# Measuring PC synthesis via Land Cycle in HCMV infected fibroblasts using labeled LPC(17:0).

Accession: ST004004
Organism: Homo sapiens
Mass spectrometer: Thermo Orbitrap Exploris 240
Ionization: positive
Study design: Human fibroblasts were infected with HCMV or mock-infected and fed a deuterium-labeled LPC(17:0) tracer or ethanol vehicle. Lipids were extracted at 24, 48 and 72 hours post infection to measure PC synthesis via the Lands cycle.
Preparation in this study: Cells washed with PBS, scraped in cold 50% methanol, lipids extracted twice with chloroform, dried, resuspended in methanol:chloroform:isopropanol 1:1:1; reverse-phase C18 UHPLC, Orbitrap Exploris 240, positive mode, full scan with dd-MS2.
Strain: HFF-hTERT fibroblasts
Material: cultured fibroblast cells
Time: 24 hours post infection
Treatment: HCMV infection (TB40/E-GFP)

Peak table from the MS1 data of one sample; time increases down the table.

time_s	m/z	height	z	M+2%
398	835.5310	1.4e5	-	-
398	829.6788	1.3e5	1	-
398	758.4731	1.2e5	-	-
398	365.3049	8.7e4	-	-
398	922.5482	8.5e4	-	-
398	943.4834	8.5e4	-	-
398	688.4915	6.1e5	1	-
398	916.5904	1.6e5	-	-
398	722.5683	1.3e5	-	-
398	395.2260	1.2e5	-	-
398	508.4722	8.9e4	-	-
398	409.1623	8.1e4	-	-
398	835.2392	7.1e4	-	-
399	764.5213	2.0e5	1	-
399	777.5232	1.3e5	-	-
399	1460.8604	9.9e4	-	-
399	788.5211	9.7e4	-	-
399	1260.8030	9.2e4	-	-
399	921.5458	7.7e4	-	-
399	371.1012	6.8e4	-	-
400	738.5482	5.1e5	1	-
400	820.5080	4.0e5	-	-
400	716.5681	3.4e5	1	-
400	512.5034	2.9e5	-	-
400	1209.7819	2.9e5	1	-
400	782.4938	2.4e5	1	-
400	734.4725	9.0e4	-	-
400	737.5564	8.4e4	-	-
400	712.4911	3.3e5	1	-
400	1231.7661	1.8e5	1	-
400	832.5084	1.5e5	-	-
400	266.2842	1.4e5	-	-
400	814.4908	1.2e5	-	-
400	777.6117	9.2e4	-	-
400	688.1994	8.4e4	-	-
400	471.2137	7.7e4	-	-
401	698.5564	2.3e5	-	-
401	591.4594	1.3e5	-	-
401	837.4976	1.1e5	-	-
401	871.6990	1.0e5	-	-
402	670.5979	4.1e5	1	-
402	809.5738	2.9e5	-	-
402	767.5405	2.7e5	-	-
402	404.2067	2.3e5	-	-
402	917.5947	8.9e4	-	-
402	715.5741	6.8e5	1	-
402	341.0178	5.0e5	-	-
402	864.6409	3.9e5	1	-
402	786.5288	3.6e5	-	-
402	373.0441	3.2e5	-	-
402	784.5835	2.9e5	-	-
402	901.5125	2.4e5	-	-
402	878.6480	2.2e5	-	-
402	594.4855	2.2e5	-	-
402	775.5677	1.8e5	-	-
403	907.5287	6.6e5	1	-
403	964.6846	3.0e5	1	-
403	1257.7819	2.8e5	-	-
403	612.1821	2.7e5	-	-
403	826.5949	2.4e5	-	-
403	771.5150	3.2e5	-	-
403	698.2552	2.8e5	-	-
404	766.5612	5.7e5	-	-
404	676.4909	3.6e5	-	-
405	743.5864	5.8e5	1	-
405	933.5450	4.4e5	-	-
405	757.0417	4.1e5	-	-
405	447.3468	3.5e5	-	-
405	1066.3513	7.3e5	-	-
405	1421.1082	5.0e5	-	-
406	1612.1142	6.0e5	-	-
406	762.5046	5.9e5	-	-
406	371.2649	4.6e5	-	-
406	828.5456	4.2e5	2	-
407	988.6850	5.7e5	-	-
407	771.6188	5.1e5	-	-
407	1169.3346	3.9e5	-	-
407	816.5417	3.4e5	2	-
407	794.5470	5.8e5	-	-
407	834.5859	3.5e5	-	-
408	931.5270	6.3e5	1	-
408	801.6908	5.7e5	-	-
408	636.4965	3.9e5	-	-
408	679.5108	3.3e5	-	-
408	715.0660	3.0e5	-	-
408	1052.7089	7.3e5	-	-
408	616.5407	6.3e5	-	-
408	484.2694	4.4e5	-	-
408	341.2685	3.9e5	-	-
408	772.5476	3.0e5	-	-
408	520.5084	2.6e5	-	-
410	564.4295	7.9e5	-	-
410	808.5105	4.8e5	-	-
410	918.6065	4.5e5	1	-
410	806.4914	4.1e5	-	-
410	419.3158	3.0e5	-	-
410	551.3709	1.9e5	-	-
410	648.5234	7.6e5	-	-
410	690.5431	7.2e5	1	-
410	572.4882	6.9e5	-	-
410	532.4475	5.7e5	-	-
410	536.4004	5.0e5	-	-
410	803.5400	4.8e5	-	-
410	447.3468	4.3e5	-	-
410	760.4877	3.8e5	-	-
411	727.0382	8.0e5	2	-
411	399.1780	4.5e5	-	-
411	1283.7980	4.3e5	1	-
411	413.2662	3.4e5	-	-
412	935.5621	6.4e5	1	-
412	653.5507	3.8e5	-	-
412	688.4911	3.1e5	-	-
412	559.4755	2.8e5	-	-
412	786.4791	2.3e5	-	-
412	717.5282	1.8e5	-	-
412	664.4914	7.0e5	-	-
412	766.5957	6.4e5	-	-
412	735.5729	6.3e5	-	-
412	744.4946	5.9e5	-	-
412	913.5775	5.0e5	-	-
412	729.0224	4.2e5	-	-
412	820.6052	2.7e5	-	-
412	826.5957	2.3e5	-	-
412	404.2065	2.2e5	-	-
412	429.0888	2.0e5	-	-
413	702.5070	4.6e5	-	-
413	536.1653	2.7e5	-	-
413	235.1693	2.6e5	-	-
413	751.5710	6.0e5	-	-
413	441.2249	3.3e5	-	-
413	478.3887	2.7e5	-	-
414	687.2017	2.5e5	-	-
415	832.5082	4.2e5	-	-
415	611.6078	3.4e5	-	-
415	726.5069	3.2e5	-	-
415	830.5703	7.5e5	1	-
415	532.4697	6.6e5	-	-
415	747.5626	3.6e5	-	-
415	520.3628	2.9e5	-	-
416	668.6174	5.7e5	-	-
416	846.5246	2.8e5	-	-
416	1249.8142	6.4e5	1	-
417	741.0538	6.7e5	2	-
417	834.5256	6.3e5	1	-
417	742.0277	3.9e5	-	-
418	818.5697	7.3e5	1	-
418	714.5061	6.2e5	-	-
418	1437.1348	6.3e5	-	-
418	731.5864	3.9e5	-	-
419	759.2225	7.7e5	-	-
419	702.5876	6.6e5	-	-
420	762.6014	7.6e5	-	-
420	792.6103	5.9e5	-	-
420	814.5484	3.4e5	-	-
420	530.4220	3.1e5	-	-
420	385.3464	7.4e5	-	-
420	839.5137	6.4e5	-	-
420	368.3886	6.2e5	-	-
421	739.5715	6.5e5	-	-
421	643.5702	4.8e5	-	-
421	771.5136	5.8e5	-	-
421	752.0278	5.6e5	-	-
421	798.5251	4.9e5	-	-
421	549.4871	4.8e5	-	-
421	1423.0558	3.8e5	-	-
422	677.5827	7.0e5	-	-
423	990.7007	5.9e5	-	-
423	419.3156	3.7e5	-	-
423	637.6240	4.2e5	-	-
424	558.4870	5.9e5	-	-
425	1488.8906	6.6e5	-	-
425	1449.0708	3.9e5	-	-
425	678.5064	7.5e5	-	-
425	418.2588	6.9e5	-	-
425	575.5032	6.6e5	-	-
425	856.5851	4.6e5	-	-
425	721.5825	3.6e5	-	-
426	760.2192	6.1e5	-	-
426	824.5803	5.5e5	-	-
427	285.2981	5.3e5	-	-
427	655.5653	4.5e5	-	-
427	705.5624	4.4e5	-	-
428	478.3163	5.4e5	-	-
429	1516.1318	7.1e5	-	-
429	802.5585	6.3e5	-	-
429	1498.0833	5.8e5	-	-
429	209.1173	4.8e5	-	-
429	698.2538	3.9e5	-	-
429	715.5467	3.8e5	-	-
429	710.5112	7.0e5	-	-
429	1522.0845	5.6e5	1	-
429	531.4447	5.4e5	-	-
429	810.6804	3.9e5	-	-
429	395.2260	3.3e5	-	-
429	842.5207	3.2e5	-	-
429	370.3035	3.1e5	-	-
429	419.3154	3.1e5	-	-
430	854.5672	7.5e5	1	-
430	484.2694	5.7e5	-	-
430	743.6073	5.1e5	-	-
